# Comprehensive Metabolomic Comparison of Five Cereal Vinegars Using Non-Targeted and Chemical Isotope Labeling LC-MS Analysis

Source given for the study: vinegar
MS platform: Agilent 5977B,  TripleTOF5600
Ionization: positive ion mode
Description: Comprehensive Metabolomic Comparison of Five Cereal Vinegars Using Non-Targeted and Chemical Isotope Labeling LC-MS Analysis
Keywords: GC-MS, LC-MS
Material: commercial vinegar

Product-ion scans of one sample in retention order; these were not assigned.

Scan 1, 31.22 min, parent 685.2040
73.0450:0.19; 147.0689:0.27; 148.0688:0.17; 207.0352:0.52; 208.0223:0.20; 221.0807:0.34
223.0629:0.20; 266.9968:0.74; 268.0063:0.30; 340.9994:0.63; 342.0107:0.46; 342.0255:1.00
356.0658:0.43; 400.9925:0.18; 429.0859:0.94; 430.0796:0.14; 430.0933:0.38; 685.2073:0.65

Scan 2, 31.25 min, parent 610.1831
73.0519:0.03; 147.0635:0.10; 207.0392:0.03; 221.0871:0.28; 248.9931:0.13; 250.9708:0.06
267.0000:0.45; 281.0476:0.31; 326.9598:0.04; 341.0197:0.11; 355.0709:1.00; 384.9409:0.03
400.9830:0.07; 400.9917:0.12; 415.0275:0.11; 610.1832:0.51

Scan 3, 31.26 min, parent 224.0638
73.0511:0.05; 84.9374:0.04; 96.9328:0.14; 117.0218:0.04; 119.9937:0.10; 133.0119:0.05
136.9326:0.05; 137.9625:0.07; 149.9518:0.04; 150.0174:0.04; 163.9304:0.10; 164.0677:0.05
165.9852:0.07; 176.9796:0.04; 190.0208:0.04; 191.0023:0.10; 192.0025:0.64; 208.0302:1.00

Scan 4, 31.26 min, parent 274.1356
57.0761:0.04; 70.0638:0.03; 71.0851:0.05; 77.0392:0.19; 84.9595:0.03; 88.0764:0.04
95.0019:0.04; 102.0947:0.06; 154.0825:0.05; 201.0409:1.00; 230.2334:0.06; 256.2540:0.44

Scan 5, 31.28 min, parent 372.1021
73.0489:0.32; 74.0489:0.14; 129.0562:0.09; 149.0433:0.06; 179.9575:0.10; 248.9889:0.32
249.9914:0.23; 250.9623:0.25; 251.9674:0.62; 266.0264:0.20; 266.9982:0.48; 267.9978:1.00
269.9706:0.15; 281.0511:0.18; 282.0549:0.22; 286.0082:0.05; 356.0698:0.43; 356.0906:0.17

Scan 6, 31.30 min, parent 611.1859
73.0499:0.16; 147.0761:0.06; 221.0766:0.20; 221.0908:0.11; 222.0789:0.08; 222.0916:0.28
267.0016:0.55; 267.9853:0.29; 281.0547:0.45; 282.0545:0.57; 327.9686:0.13; 355.0719:1.00
356.0732:0.96; 400.9886:0.18; 401.9746:0.11; 401.9970:0.14; 490.0607:0.16; 578.1280:0.21

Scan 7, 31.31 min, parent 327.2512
77.0373:0.19; 80.9720:0.11; 80.9805:0.07; 98.9847:1.00; 151.0554:0.12; 152.0649:0.39
153.0651:0.27; 168.0595:0.19; 174.9934:0.05; 215.0263:0.36; 227.0823:0.15; 233.0298:0.11
296.9220:0.04

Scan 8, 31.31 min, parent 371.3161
73.0487:0.28; 83.0493:0.04; 111.0418:0.05; 129.0531:0.06; 133.0127:0.06; 147.0655:0.05
179.0009:0.04; 192.9770:0.03; 205.0080:0.04; 206.9931:0.04; 222.9370:0.04; 248.9882:0.22
250.9688:0.48; 265.0264:0.13; 266.9971:1.00; 268.9788:0.04; 281.0503:0.15; 355.0688:0.34

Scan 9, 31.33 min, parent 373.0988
73.0493:0.26; 75.0457:0.18; 134.0202:0.06; 207.0065:0.11; 223.9353:0.08; 250.9596:0.27
250.9935:0.21; 251.9637:0.04; 252.9532:0.12; 252.9673:0.50; 252.9862:0.12; 267.0019:0.30
267.0244:0.08; 268.9950:1.00; 269.0129:0.32; 283.0302:0.13; 357.0646:0.74

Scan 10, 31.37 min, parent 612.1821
73.0471:0.07; 221.0847:0.24; 223.0820:0.27; 250.9756:0.13; 266.9990:0.10; 267.9952:0.31
268.9894:0.10; 269.0033:0.10; 281.0559:0.32; 282.0540:0.07; 355.0643:0.64; 356.0729:0.16
357.0588:0.38; 357.0801:0.68; 400.9839:0.09; 415.0414:0.13; 417.0378:0.30; 612.1854:1.00

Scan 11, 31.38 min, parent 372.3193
73.0481:0.19; 74.0498:0.14; 133.0214:0.08; 178.9690:0.10; 222.9375:0.11; 223.9406:0.11
249.9928:0.14; 250.9659:0.17; 251.9682:0.48; 266.0153:0.10; 266.9933:0.51; 267.9966:1.00
281.0500:0.08; 282.0597:0.21; 283.2595:0.14; 327.0775:0.09; 355.0967:0.14; 356.0695:0.74

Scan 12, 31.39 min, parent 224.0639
56.9668:0.02; 74.0515:0.03; 75.0270:0.07; 96.9414:0.15; 119.9907:0.07; 137.9671:0.06
163.9657:0.10; 165.9756:0.02; 165.9884:0.02; 176.9788:0.03; 191.0015:0.15; 191.9973:0.40
192.0062:0.32; 207.0320:0.09; 208.0316:1.00

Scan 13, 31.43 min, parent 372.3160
73.0491:0.35; 129.0507:0.14; 133.0154:0.16; 208.0248:0.24; 248.9923:0.12; 249.9859:0.10
250.9600:0.20; 251.9703:0.56; 266.0245:0.26; 267.0015:0.63; 267.9980:0.65; 268.0179:0.19
281.0521:0.10; 282.0519:0.29; 286.0020:0.10; 327.0713:0.15; 355.1068:0.17; 356.0693:1.00

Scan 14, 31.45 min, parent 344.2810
101.0216:0.06; 168.0546:0.96; 327.0697:1.00; 327.0905:0.28

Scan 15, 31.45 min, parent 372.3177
73.0472:0.47; 74.0511:0.16; 147.0649:0.09; 179.9706:0.13; 222.9299:0.11; 249.9879:0.11
250.0007:0.12; 250.9673:0.19; 251.9685:0.77; 266.0178:0.26; 266.9877:0.25; 267.0036:0.35
267.9988:1.00; 269.9772:0.09; 282.0446:0.11; 282.0629:0.10; 355.1086:0.20; 356.0710:0.72

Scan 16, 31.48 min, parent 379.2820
80.9513:0.07; 101.0705:0.05; 129.0217:0.08; 201.0442:0.10; 248.9517:0.19; 279.0919:0.16
379.2803:1.00

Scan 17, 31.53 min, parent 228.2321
55.0592:0.87; 56.9647:0.49; 57.9413:0.25; 67.0594:1.00; 77.0362:0.38; 79.0535:0.19
80.0497:0.10; 81.0713:0.20; 95.0882:0.70; 109.0986:0.34; 149.1224:0.53; 175.1462:0.14
212.1044:0.64

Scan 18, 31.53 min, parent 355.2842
65.0381:0.16; 73.0487:0.40; 152.0639:0.37; 165.0731:0.80; 166.0795:0.38; 250.9608:1.00
266.9877:0.12; 266.9999:0.72; 355.2843:0.18

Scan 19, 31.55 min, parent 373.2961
73.0479:0.27; 74.0531:0.07; 75.0450:0.11; 178.9588:0.10; 180.9599:0.14; 224.9283:0.13
250.9845:0.46; 251.9580:0.06; 252.9684:0.49; 267.0024:0.50; 267.0299:0.06; 268.0049:0.24
268.9963:1.00; 270.9854:0.14; 282.0502:0.10; 283.0470:0.24; 355.0797:0.07; 357.0572:0.29

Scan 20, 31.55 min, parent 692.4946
133.0849:0.03; 147.0941:0.07; 147.1007:0.51; 271.1497:0.09; 271.1683:0.09; 455.3027:0.18
455.3305:0.24; 493.3611:0.19; 511.3762:0.13; 675.4390:0.80; 675.4773:0.40; 692.5034:1.00

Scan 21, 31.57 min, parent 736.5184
73.0626:0.04; 147.1021:0.28; 209.1215:0.07; 499.3799:0.15; 555.4026:0.12; 719.4523:0.18
719.5008:0.47; 736.5201:1.00

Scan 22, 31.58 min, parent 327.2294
77.0410:0.08; 98.9855:1.00; 151.0624:0.13; 152.0607:0.41; 153.0638:0.13; 168.0514:0.03
168.0657:0.05; 174.9954:0.15; 187.0247:0.07; 215.0166:0.04; 215.0273:0.13; 226.0809:0.04
228.1026:0.23; 327.2256:0.14

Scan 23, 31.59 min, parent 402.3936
88.0738:0.01; 124.0893:0.01; 132.1064:0.16; 150.1128:0.07; 283.2614:0.16; 402.3917:1.00

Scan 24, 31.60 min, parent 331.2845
69.0714:0.12; 80.9723:1.00; 98.9810:0.44; 113.0568:0.16; 156.8839:0.19

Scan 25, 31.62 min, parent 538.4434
147.0643:0.23; 223.0891:0.07; 265.0223:0.07; 281.0386:0.12; 281.0561:0.39; 282.0515:0.12
283.0495:0.43; 328.9508:0.08; 343.0160:0.06; 351.3255:0.35; 377.3403:0.19; 415.0277:0.07
416.0323:0.09; 417.0180:0.14; 417.3692:0.28; 491.4350:0.15; 505.0964:0.23; 538.4378:1.00

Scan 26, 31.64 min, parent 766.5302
87.0404:0.03; 89.0585:0.02; 131.0689:0.03; 133.0797:0.02; 177.1078:0.05; 177.1176:0.01
749.5054:0.25; 766.5355:1.00

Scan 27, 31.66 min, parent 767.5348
89.0612:0.02; 133.0830:0.06; 165.0870:0.01; 175.1042:0.02; 177.1076:0.01; 292.2194:0.01
292.2406:0.01; 292.2520:0.02; 731.9520:0.04; 750.4964:0.39; 767.5335:1.00

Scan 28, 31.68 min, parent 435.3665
83.0844:0.09; 163.1130:0.52; 191.1066:0.42; 191.1212:0.56; 393.1133:1.00

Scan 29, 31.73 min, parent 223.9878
51.9392:0.05; 73.0487:0.08; 96.9351:0.25; 116.0058:0.05; 119.9932:0.22; 120.0116:0.05
133.0104:0.04; 134.0130:0.08; 137.9680:0.07; 162.9756:0.09; 163.9712:0.32; 165.9778:0.09
190.0215:0.27; 191.0011:0.25; 191.9998:1.00; 207.0279:0.38; 208.0294:0.83

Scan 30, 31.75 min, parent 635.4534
89.0616:0.15; 121.0653:0.05; 133.0850:0.08; 133.0973:0.07; 134.0825:0.03; 165.0932:0.04
177.1095:0.14; 178.1165:0.08; 247.2065:0.17; 248.2119:0.26; 291.2305:0.14; 292.2293:0.24
320.2696:0.06; 618.4001:0.15; 618.4245:1.00; 633.4001:0.03
